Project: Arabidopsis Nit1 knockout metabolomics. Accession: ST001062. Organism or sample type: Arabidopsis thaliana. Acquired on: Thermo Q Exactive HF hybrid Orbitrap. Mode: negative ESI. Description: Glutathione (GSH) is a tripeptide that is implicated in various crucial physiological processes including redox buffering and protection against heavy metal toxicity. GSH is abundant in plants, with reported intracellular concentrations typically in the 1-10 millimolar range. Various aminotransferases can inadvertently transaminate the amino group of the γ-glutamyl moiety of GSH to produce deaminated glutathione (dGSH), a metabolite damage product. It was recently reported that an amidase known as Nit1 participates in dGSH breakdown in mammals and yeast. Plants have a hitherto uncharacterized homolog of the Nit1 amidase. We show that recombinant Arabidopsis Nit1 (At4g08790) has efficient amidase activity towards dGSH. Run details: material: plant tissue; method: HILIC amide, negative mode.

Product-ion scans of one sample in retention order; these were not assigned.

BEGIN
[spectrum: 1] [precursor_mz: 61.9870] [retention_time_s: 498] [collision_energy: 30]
61.9870; I=1.00
END

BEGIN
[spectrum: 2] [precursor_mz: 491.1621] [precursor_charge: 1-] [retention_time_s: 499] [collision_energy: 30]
149.0446; I=1.00
131.0339; I=0.04
89.0232; I=0.10
END

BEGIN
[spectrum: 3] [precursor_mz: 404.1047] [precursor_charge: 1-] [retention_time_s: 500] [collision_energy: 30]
61.9870; I=1.00
END

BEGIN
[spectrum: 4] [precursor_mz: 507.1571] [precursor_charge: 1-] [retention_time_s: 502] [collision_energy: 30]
165.0397; I=1.00
147.0293; I=0.02
129.0181; I=0.04
75.0075; I=0.11
END

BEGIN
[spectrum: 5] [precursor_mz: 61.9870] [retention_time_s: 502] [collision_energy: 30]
61.9870; I=1.00
END

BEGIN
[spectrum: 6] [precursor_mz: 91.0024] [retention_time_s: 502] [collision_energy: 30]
68.0922; I=0.78
66.9975; I=0.81
62.4931; I=0.75
56.5306; I=0.93
55.6128; I=1.00
END

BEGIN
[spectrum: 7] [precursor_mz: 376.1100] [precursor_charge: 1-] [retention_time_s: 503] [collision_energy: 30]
61.9870; I=1.00
END

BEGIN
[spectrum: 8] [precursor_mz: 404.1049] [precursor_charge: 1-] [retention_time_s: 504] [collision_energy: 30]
61.9870; I=1.00
END

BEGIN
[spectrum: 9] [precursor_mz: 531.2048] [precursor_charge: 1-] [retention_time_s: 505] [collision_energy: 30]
189.0875; I=1.00
171.0768; I=0.43
153.0664; I=0.05
128.0345; I=0.03
END

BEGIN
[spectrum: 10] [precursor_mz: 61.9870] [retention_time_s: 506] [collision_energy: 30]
61.9870; I=1.00
END

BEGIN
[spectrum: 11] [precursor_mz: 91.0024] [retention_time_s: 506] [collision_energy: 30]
88.3066; I=0.90
82.1893; I=1.00
58.0486; I=0.93
END

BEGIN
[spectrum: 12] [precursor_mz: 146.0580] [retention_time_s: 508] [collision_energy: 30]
129.0381; I=0.46
128.0540; I=1.00
126.0382; I=0.06
110.0433; I=0.23
102.0741; I=0.07
98.0240; I=0.04
90.9889; I=0.03
87.0588; I=0.03
85.0474; I=0.23
84.0441; I=0.15
83.0323; I=0.05
82.0296; I=0.03
74.0235; I=0.28
69.0096; I=0.03
END

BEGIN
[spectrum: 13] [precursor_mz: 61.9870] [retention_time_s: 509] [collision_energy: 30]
61.9870; I=1.00
END

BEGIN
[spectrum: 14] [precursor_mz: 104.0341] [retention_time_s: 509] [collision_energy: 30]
104.0341; I=0.33
74.0235; I=1.00
72.0078; I=0.53
END

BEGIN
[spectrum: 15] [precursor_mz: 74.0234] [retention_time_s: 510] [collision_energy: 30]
74.0235; I=1.00
END

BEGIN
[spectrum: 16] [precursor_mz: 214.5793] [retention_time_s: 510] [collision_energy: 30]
199.1373; I=0.13
151.9492; I=0.12
135.0287; I=1.00
96.9589; I=0.57
END

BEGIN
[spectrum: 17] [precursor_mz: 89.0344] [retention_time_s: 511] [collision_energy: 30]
89.0344; I=0.22
72.0078; I=1.00
END

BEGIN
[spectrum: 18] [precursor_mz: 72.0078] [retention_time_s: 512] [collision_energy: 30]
72.0078; I=1.00
59.0077; I=0.01
51.9142; I=0.01
51.5065; I=0.01
END

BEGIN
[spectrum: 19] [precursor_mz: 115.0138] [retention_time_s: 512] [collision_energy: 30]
108.3810; I=0.02
72.0078; I=0.86
71.0126; I=1.00
END

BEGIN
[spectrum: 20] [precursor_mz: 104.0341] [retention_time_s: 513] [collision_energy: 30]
104.0341; I=0.34
74.0235; I=1.00
72.0078; I=0.46
END

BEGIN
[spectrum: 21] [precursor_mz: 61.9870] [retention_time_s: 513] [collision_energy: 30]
61.9870; I=1.00
END

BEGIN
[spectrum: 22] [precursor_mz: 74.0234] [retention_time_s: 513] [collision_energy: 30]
74.0235; I=1.00
END

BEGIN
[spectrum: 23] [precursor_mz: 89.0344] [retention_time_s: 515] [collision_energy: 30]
89.0344; I=0.24
72.0078; I=1.00
END

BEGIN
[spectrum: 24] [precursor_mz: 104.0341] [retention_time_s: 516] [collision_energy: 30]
104.0341; I=0.33
74.0235; I=1.00
72.0078; I=0.53
END

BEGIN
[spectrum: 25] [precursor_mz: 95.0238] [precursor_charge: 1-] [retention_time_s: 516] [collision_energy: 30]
95.0241; I=1.00
70.6851; I=0.22
67.3810; I=0.23
65.7690; I=0.24
55.5249; I=0.22
52.0181; I=0.32
51.5851; I=0.23
END

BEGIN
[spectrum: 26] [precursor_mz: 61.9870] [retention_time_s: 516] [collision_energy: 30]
61.9870; I=1.00
END

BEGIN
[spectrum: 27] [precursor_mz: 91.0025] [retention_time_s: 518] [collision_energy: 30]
63.5794; I=1.00
END

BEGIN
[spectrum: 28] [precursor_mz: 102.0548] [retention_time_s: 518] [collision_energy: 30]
102.0549; I=1.00
84.0444; I=0.01
81.9928; I=0.01
END

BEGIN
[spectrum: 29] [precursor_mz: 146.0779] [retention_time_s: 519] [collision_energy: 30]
128.0342; I=0.48
102.0549; I=1.00
END

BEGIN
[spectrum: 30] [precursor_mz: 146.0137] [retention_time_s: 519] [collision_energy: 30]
128.0343; I=0.49
102.0549; I=1.00
END
